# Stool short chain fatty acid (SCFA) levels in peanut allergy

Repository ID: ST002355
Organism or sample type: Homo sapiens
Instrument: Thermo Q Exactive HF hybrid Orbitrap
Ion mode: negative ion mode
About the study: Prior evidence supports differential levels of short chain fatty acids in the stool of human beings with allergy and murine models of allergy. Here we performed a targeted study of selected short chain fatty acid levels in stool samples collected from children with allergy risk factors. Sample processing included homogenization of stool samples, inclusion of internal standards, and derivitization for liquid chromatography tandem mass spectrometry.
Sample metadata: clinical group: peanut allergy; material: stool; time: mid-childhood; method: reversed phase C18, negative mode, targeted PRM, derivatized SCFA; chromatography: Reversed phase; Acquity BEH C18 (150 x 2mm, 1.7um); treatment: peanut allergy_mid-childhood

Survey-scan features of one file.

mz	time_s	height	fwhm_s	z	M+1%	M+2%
469.2275	561	1.6e4	2	-	-	-
165.8938	561	1.0e4	11	-	-	-
247.0201	561	9.5e3	10	-	-	-
249.0195	561	6.8e3	2	-	-	-
362.9418	561	9.3e3	7	-	-	-
172.8297	561	8.3e3	10	-	-	-
374.9906	561	7.1e3	10	-	-	-
365.0449	561	5.5e3	2	-	-	-
333.0551	561	6.2e3	5	-	-	-
347.0138	561	5.7e3	1	-	-	-
265.8514	561	2.7e4	12	-	-	-
343.9068	561	7.5e3	7	-	-	-
219.9501	561	7.2e3	2	-	-	-
251.0317	561	7.0e3	2	-	-	-
281.0260	561	6.0e3	4	-	-	-
322.9779	561	6.0e3	1	-	-	-
173.0227	562	1.1e4	13	-	-	-
317.8310	562	8.2e3	10	-	-	-
187.0384	562	7.3e3	6	-	-	-
225.0157	562	2.5e4	13	-	-	-
225.1498	562	1.2e4	7	-	-	-
402.1872	562	9.4e3	3	-	-	-
364.8786	562	6.7e3	1	-	-	-
367.0404	562	6.1e3	2	-	-	-
318.8756	562	6.0e3	2	-	-	-
365.8844	562	2.1e4	12	-	-	-
349.9382	562	1.8e4	12	-	-	-
283.9138	562	1.5e4	12	-	-	-
305.0033	562	7.3e3	3	-	-	-
350.9890	562	6.4e3	2	-	-	-
214.9938	562	6.1e3	4	-	-	-
377.0250	562	6.4e3	2	-	-	-
421.8845	563	1.4e4	12	-	-	-
227.9669	563	6.9e3	3	-	-	-
394.0761	563	2.3e4	3	-	-	-
343.8678	563	1.1e4	12	-	-	-
399.0679	563	7.6e3	2	-	-	-
196.9841	563	6.6e3	4	-	-	-
429.0013	563	5.2e3	2	-	-	-
369.0539	563	9.8e3	2	-	-	-
194.9056	563	9.2e3	12	-	-	-
222.0885	563	7.0e3	4	-	-	-
173.0814	563	6.3e3	2	-	-	-
327.0056	563	5.8e3	1	-	-	-
177.0400	563	5.5e3	2	-	-	-
377.0860	564	2.6e4	3	-	-	-
203.0136	564	1.1e4	11	-	-	-
352.9885	564	8.3e3	5	-	-	-
212.9981	564	6.8e3	4	-	-	-
403.0021	564	6.7e3	6	-	-	-
298.8879	564	6.6e3	4	-	-	-
175.9682	564	6.4e3	4	-	-	-
187.9415	564	8.5e3	10	-	-	-
335.0543	564	8.3e3	8	-	-	-
228.9637	564	7.2e3	8	-	-	-
200.9194	564	7.0e3	6	-	-	-
359.9990	564	6.6e3	5	-	-	-
207.9845	564	6.0e3	6	-	-	-
219.9501	564	5.9e3	2	-	-	-
259.8564	564	5.7e3	3	-	-	-
184.8950	564	5.6e3	2	-	-	-
375.0295	564	5.5e3	2	-	-	-
361.8731	564	1.2e4	11	-	-	-
442.8949	564	8.6e3	10	-	-	-
209.9189	564	7.2e3	8	-	-	-
312.1727	564	6.0e3	4	-	-	-
318.8755	564	5.8e3	2	-	-	-
333.8990	564	6.9e3	3	-	-	-
189.8887	564	5.6e3	2	-	-	-
173.8287	565	2.0e4	10	-	-	-
307.8911	565	7.4e3	6	-	-	-
242.8751	565	6.7e3	2	-	-	-
155.9308	565	6.1e3	2	-	-	-
226.1107	565	6.0e3	2	-	-	-
208.0615	565	6.0e3	3	-	-	-
195.8106	565	1.9e4	12	-	-	-
253.9554	565	1.6e4	12	-	-	-
235.0037	565	5.8e3	3	-	-	-
370.8871	565	5.7e3	1	-	-	-
329.8391	566	1.4e4	12	-	-	-
443.8662	566	7.2e3	3	-	-	-
299.0328	566	7.1e3	4	-	-	-
314.8747	566	6.6e3	2	-	-	-
197.8077	566	2.2e4	14	-	-	-
168.8357	566	1.1e4	11	-	-	-
193.9265	566	7.6e3	9	-	-	-
167.1072	566	7.1e3	1	-	-	-
235.8614	566	1.6e4	5	-	-	-
304.9146	566	9.9e3	10	-	-	-
174.9140	566	7.7e3	4	-	-	-
154.8978	566	5.7e3	3	-	-	-
171.0658	566	5.6e3	3	-	-	-
207.8775	566	5.6e3	1	-	-	-
259.8167	566	1.4e4	11	-	-	-
198.9226	566	9.8e3	12	-	-	-
318.9827	566	9.4e3	7	-	-	-
160.8414	566	8.5e3	5	-	-	-
350.8591	566	6.2e3	5	-	-	-
182.8997	567	2.0e4	15	-	-	-
285.0372	567	1.1e4	12	-	-	-
207.0050	567	6.8e3	6	-	-	-
301.9189	567	1.4e4	11	-	-	-
168.9913	567	8.3e3	5	-	-	-
315.0079	567	1.0e4	11	-	-	-
164.9283	567	9.1e3	5	-	-	-
263.0137	567	8.1e3	9	-	-	-
249.0158	567	6.4e3	2	-	-	-
215.0136	568	8.6e3	9	-	-	-
154.9955	568	7.9e3	7	-	-	-
356.9999	568	2.0e4	13	-	-	-
385.0313	568	1.4e4	3	-	-	-
227.1291	568	1.4e4	3	-	-	-
287.0167	568	1.4e4	11	-	-	-
219.0451	568	1.2e4	12	-	-	-
184.8894	568	1.0e4	12	-	-	-
292.9873	568	8.4e3	11	-	-	-
180.8123	568	8.2e3	4	-	-	-
446.9070	568	1.5e4	7	-	-	-
229.0104	568	1.1e4	12	-	-	-
232.9449	568	1.0e4	12	-	-	-
219.0086	569	1.2e4	6	-	-	-
265.9511	569	2.2e4	2	-	-	-
294.9539	569	2.0e4	2	-	-	-
299.0166	569	2.0e4	6	-	-	-
481.0138	569	1.7e4	2	-	-	-
348.9936	569	1.6e4	6	-	-	-
171.0070	569	1.9e4	13	-	-	-
241.8822	570	2.6e4	5	-	-	-
417.1292	570	2.3e4	3	-	-	-
190.9934	570	2.1e4	33	-	-	-
376.0143	570	1.7e4	3	-	-	-
463.0232	570	2.3e4	3	-	-	-
433.0125	570	2.2e4	6	-	-	-
223.1281	570	2.1e4	4	-	-	-
385.1229	570	2.0e4	3	-	-	-
409.0365	570	1.9e4	3	-	-	-
349.0496	570	1.6e4	5	-	-	-
185.0028	570	1.4e4	5	-	-	-
331.0202	571	2.6e4	5	-	-	-
348.0412	571	2.5e4	3	-	-	-
334.9932	571	2.1e4	3	-	-	-
429.0372	571	1.8e4	3	-	-	-
159.9813	571	1.8e4	4	-	-	-
401.0426	571	1.7e4	4	-	-	-
319.0498	571	2.0e4	4	-	-	-
152.0458	571	1.8e4	5	-	-	-
376.9863	572	1.9e4	7	-	-	-
397.0314	572	2.3e4	4	-	-	-
183.0058	572	1.6e4	4	-	-	-
271.0216	572	1.9e4	7	-	-	-
327.0054	572	1.7e4	5	-	-	-
274.9929	572	1.4e4	7	-	-	-
166.9263	573	1.1e4	33	-	-	-
295.0218	573	1.1e4	32	-	-	-
442.8950	573	9.9e3	68	-	-	-
316.9871	573	9.0e3	18	-	-	-
330.8999	573	8.2e3	21	-	-	-
242.1764	573	1.7e4	22	-	-	-
289.0324	573	1.5e4	15	-	-	-
153.9326	573	1.3e4	82	-	-	-
367.0404	573	1.1e4	13	-	-	-
215.1289	573	1.1e4	32	-	-	-
159.9812	573	9.6e3	44	-	-	-
209.9189	573	9.1e3	24	-	-	-
321.0384	573	8.9e3	32	-	-	-
209.0818	573	1.4e4	2	-	-	-
421.0912	573	1.2e4	2	-	-	-
168.0297	573	1.2e4	6	-	-	-
267.0102	573	1.2e4	36	-	-	-
297.0373	573	1.0e4	71	-	-	-
234.1583	573	9.1e3	6	-	-	-
299.0328	573	8.6e3	17	-	-	-
254.9902	573	8.3e3	16	-	-	-
199.0011	573	6.7e3	2	-	-	-
349.0303	573	6.0e3	2	-	-	-
234.7619	574	2.1e4	5	-	-	-
399.0270	574	1.0e4	2	-	-	-
322.8875	574	6.5e3	6	-	-	-
469.2275	574	1.8e4	2	-	-	-
212.9108	574	8.8e3	26	-	-	-
227.1290	574	1.7e4	4	-	-	-
244.1544	574	1.3e4	7	-	-	-
248.9996	574	1.2e4	7	-	-	-
257.0764	574	1.1e4	3	-	-	-
164.9283	574	1.1e4	6	-	-	-
161.8935	574	8.0e3	7	-	-	-
440.9994	574	7.7e3	3	-	-	-
257.0255	574	7.5e3	5	-	-	-
196.9546	574	6.7e3	3	-	-	-
375.8787	574	6.1e3	2	-	-	-
347.0118	575	1.3e4	3	-	-	-
184.8894	575	9.8e3	32	-	-	-
262.9950	575	9.1e3	4	-	-	-
197.0757	575	7.3e3	11	-	-	-
187.0067	575	6.9e3	3	-	-	-
477.0389	575	6.9e3	3	-	-	-
287.9061	575	6.6e3	2	-	-	-
465.0188	575	6.4e3	2	-	-	-
180.8993	575	7.6e3	13	-	-	-
251.0316	575	7.0e3	2	-	-	-
236.9957	575	6.6e3	2	-	-	-
196.9841	575	5.7e3	1	-	-	-
237.0157	575	1.0e4	78	-	-	-
187.8885	575	9.9e3	53	-	-	-
242.9896	575	8.4e3	8	-	-	-
365.0448	575	5.7e3	3	-	-	-
187.0384	575	5.3e3	3	-	-	-
198.9226	576	1.1e4	86	-	-	-
245.0023	576	9.7e3	3	-	-	-
150.9462	576	8.3e3	36	-	-	-
208.0727	576	7.4e3	10	-	-	-
185.0274	576	7.2e3	4	-	-	-
174.9965	576	6.4e3	7	-	-	-
219.8626	576	5.7e3	3	-	-	-
471.2431	576	1.2e4	2	-	-	-
282.9542	576	6.5e3	6	-	-	-
181.0094	576	5.8e3	2	-	-	-
343.0031	576	5.7e3	3	-	-	-
170.9869	576	1.1e4	3	-	-	-
262.9951	576	9.3e3	4	-	-	-
230.9001	576	7.3e3	4	-	-	-
387.0106	576	6.7e3	6	-	-	-
352.9886	576	6.5e3	6	-	-	-
242.8749	576	6.1e3	6	-	-	-
171.9802	577	2.3e4	3	-	-	-
287.9062	577	7.7e3	7	-	-	-
191.0195	577	6.5e3	3	-	-	-
298.8879	577	6.3e3	8	-	-	-
199.0015	577	6.2e3	3	-	-	-
186.9292	577	5.4e3	2	-	-	-
192.8902	577	6.4e3	4	-	-	-
406.9971	577	7.1e3	1	-	-	-
173.9773	577	6.9e3	2	-	-	-
254.9866	577	6.8e3	3	-	-	-
153.8679	577	6.4e3	6	-	-	-
279.9552	578	1.2e4	80	-	-	-
282.9502	578	1.1e4	78	-	-	-
265.8904	578	1.0e4	85	-	-	-
261.0999	578	8.4e3	2	-	-	-
443.8664	578	7.0e3	7	-	-	-
375.8787	578	6.7e3	7	-	-	-
275.9067	578	5.8e3	2	-	-	-
326.0168	578	5.8e3	2	-	-	-
307.1055	578	8.1e3	2	-	-	-
161.0351	578	5.4e3	1	-	-	-
333.8989	578	7.8e3	8	-	-	-
199.0016	578	7.2e3	2	-	-	-
245.0049	578	7.7e3	4	-	-	-
187.8733	579	6.7e3	8	-	-	-
237.0770	579	6.6e3	2	-	-	-
168.9913	579	6.1e3	4	-	-	-
250.1453	579	5.4e3	2	-	-	-
437.2766	579	1.8e4	14	-	-	-
224.9957	579	8.0e3	4	-	-	-
449.2767	579	7.8e3	2	-	-	-
413.0064	579	6.7e3	7	-	-	-
325.9018	579	6.2e3	2	-	-	-
436.8781	579	5.3e3	2	-	-	-
247.0202	579	9.3e3	32	-	-	-
158.8925	579	6.7e3	3	-	-	-
183.0060	579	5.3e3	2	-	-	-
277.0115	579	7.4e3	6	-	-	-
175.9682	579	7.3e3	4	-	-	-
248.0803	579	6.2e3	3	-	-	-
455.0153	580	7.2e3	3	-	-	-
299.1495	580	6.1e3	1	-	-	-
171.0658	580	7.1e3	2	-	-	-
245.0219	580	7.0e3	4	-	-	-
309.1000	580	1.8e4	3	-	-	-
199.0008	580	6.8e3	3	-	-	-
377.0451	580	6.5e3	2	-	-	-
318.0929	581	2.5e4	3	-	-	-
304.9180	581	7.1e3	3	-	-	-
346.9979	581	5.6e3	2	-	-	-
196.9841	581	5.7e3	3	-	-	-
315.0743	581	1.4e4	3	-	-	-
440.1335	581	9.6e3	2	-	-	-
361.0140	581	7.6e3	10	-	-	-
405.0012	581	7.6e3	4	-	-	-
362.9418	581	7.4e3	10	-	-	-
364.8786	581	6.9e3	6	-	-	-
286.9766	581	1.8e4	7	-	-	-
261.0170	581	1.5e4	14	-	-	-
290.9918	581	1.1e4	13	-	-	-
219.0087	581	7.1e3	2	-	-	-
318.8755	581	6.6e3	4	-	-	-
425.0265	581	6.2e3	4	-	-	-
226.9181	581	5.3e3	3	-	-	-
365.0449	582	8.8e3	23	-	-	-
429.0011	582	6.9e3	7	-	-	-
191.0195	582	6.5e3	7	-	-	-
262.9943	582	7.2e3	2	-	-	-
443.0170	582	8.3e3	10	-	-	-
192.8902	582	8.0e3	3	-	-	-
229.9012	582	6.2e3	2	-	-	-
375.2397	582	9.2e3	2	-	-	-
222.0886	582	7.4e3	4	-	-	-
477.0389	582	7.2e3	9	-	-	-
230.9877	582	6.2e3	3	-	-	-
196.9546	582	5.9e3	5	-	-	-
235.8618	583	1.6e4	34	-	-	-
174.9982	583	1.4e4	7	-	-	-
319.0232	583	1.3e4	65	-	-	-
243.9472	583	7.5e3	16	-	-	-
212.9981	583	6.7e3	4	-	-	-
249.0195	583	6.3e3	6	-	-	-
208.9842	583	6.2e3	2	-	-	-
343.9068	583	5.7e3	2	-	-	-
242.9891	583	7.5e3	3	-	-	-
171.0658	583	7.0e3	3	-	-	-
396.9949	583	5.3e3	2	-	-	-
272.1299	583	1.6e4	2	-	-	-
200.9193	583	8.1e3	11	-	-	-
235.0978	583	7.0e3	4	-	-	-
154.9276	583	6.7e3	2	-	-	-
230.9882	583	6.4e3	3	-	-	-
286.9928	583	6.3e3	1	-	-	-
431.2296	583	9.9e3	2	-	-	-
161.9130	583	7.6e3	5	-	-	-
405.0012	583	5.9e3	2	-	-	-
207.8778	583	5.9e3	19	-	-	-
219.8455	584	6.5e3	15	-	-	-
251.0151	584	9.9e3	40	-	-	-
265.0310	584	8.4e3	14	-	-	-
257.0257	584	8.3e3	12	-	-	-
329.0436	584	7.4e3	2	-	-	-
377.0249	584	6.9e3	7	-	-	-
233.9470	584	6.0e3	3	-	-	-
187.0384	584	6.5e3	7	-	-	-
260.0048	584	6.0e3	4	-	-	-
287.0169	584	1.5e4	22	-	-	-
317.8309	584	9.2e3	22	-	-	-
250.1453	584	6.1e3	4	-	-	-
187.9415	585	8.4e3	28	-	-	-
234.1583	585	7.2e3	8	-	-	-
361.0138	585	6.8e3	9	-	-	-
193.0446	585	6.3e3	3	-	-	-
242.8749	585	5.9e3	2	-	-	-
155.8735	585	8.8e3	54	-	-	-
249.9641	585	8.1e3	6	-	-	-
379.0045	585	7.3e3	12	-	-	-
333.8989	585	6.1e3	3	-	-	-
185.0028	585	1.0e4	27	-	-	-
443.8664	585	7.3e3	6	-	-	-
173.0814	585	6.3e3	7	-	-	-
153.8679	585	6.1e3	3	-	-	-
245.0049	585	6.1e3	1	-	-	-
360.1735	586	1.4e4	2	-	-	-
392.0054	586	6.5e3	6	-	-	-
314.8746	586	5.9e3	2	-	-	-
362.9417	586	7.2e3	2	-	-	-
235.9909	586	1.4e4	11	-	-	-
495.0296	586	7.7e3	18	-	-	-
299.0529	586	6.5e3	5	-	-	-
154.9275	586	5.5e3	2	-	-	-
322.8874	586	7.1e3	4	-	-	-
318.8755	586	6.6e3	6	-	-	-
219.9500	586	5.7e3	2	-	-	-
164.9283	587	8.5e3	7	-	-	-
299.1493	587	8.4e3	7	-	-	-
262.9952	587	7.7e3	10	-	-	-
230.9000	587	7.5e3	4	-	-	-
242.8749	587	7.2e3	3	-	-	-
307.8755	587	5.6e3	3	-	-	-
375.2397	587	1.0e4	3	-	-	-
258.9814	587	6.4e3	3	-	-	-
466.9982	587	5.5e3	2	-	-	-
298.1455	588	1.5e4	2	-	-	-
168.0297	588	7.8e3	3	-	-	-
230.9888	588	7.4e3	4	-	-	-
435.0087	588	5.8e3	2	-	-	-
174.9980	588	1.2e4	4	-	-	-
199.0004	588	7.6e3	15	-	-	-
272.8994	588	7.3e3	15	-	-	-
234.0524	588	1.9e4	3	-	-	-
163.9408	588	9.1e3	45	-	-	-
367.0403	588	8.2e3	1	-	-	-
221.9029	588	7.9e3	16	-	-	-
383.0519	588	7.6e3	13	-	-	-
329.0075	588	7.5e3	10	-	-	-
270.0293	588	6.9e3	2	-	-	-
335.0543	588	1.0e4	55	-	-	-
224.9958	588	9.5e3	23	-	-	-
280.0580	588	7.9e3	2	-	-	-
298.8879	589	7.5e3	6	-	-	-
190.0619	589	7.5e3	2	-	-	-
161.9130	589	6.0e3	4	-	-	-
259.9342	589	7.7e3	15	-	-	-
445.0129	589	7.4e3	2	-	-	-
392.0055	589	6.9e3	2	-	-	-
343.0032	589	6.6e3	6	-	-	-
327.0055	589	9.8e3	22	-	-	-
185.0274	589	7.0e3	3	-	-	-
377.0250	589	6.3e3	6	-	-	-
176.9516	589	7.3e3	19	-	-	-
277.0114	589	7.1e3	4	-	-	-
226.9009	589	6.7e3	3	-	-	-
406.0211	589	6.4e3	6	-	-	-
154.9181	590	7.7e3	10	-	-	-
417.0379	590	6.2e3	3	-	-	-
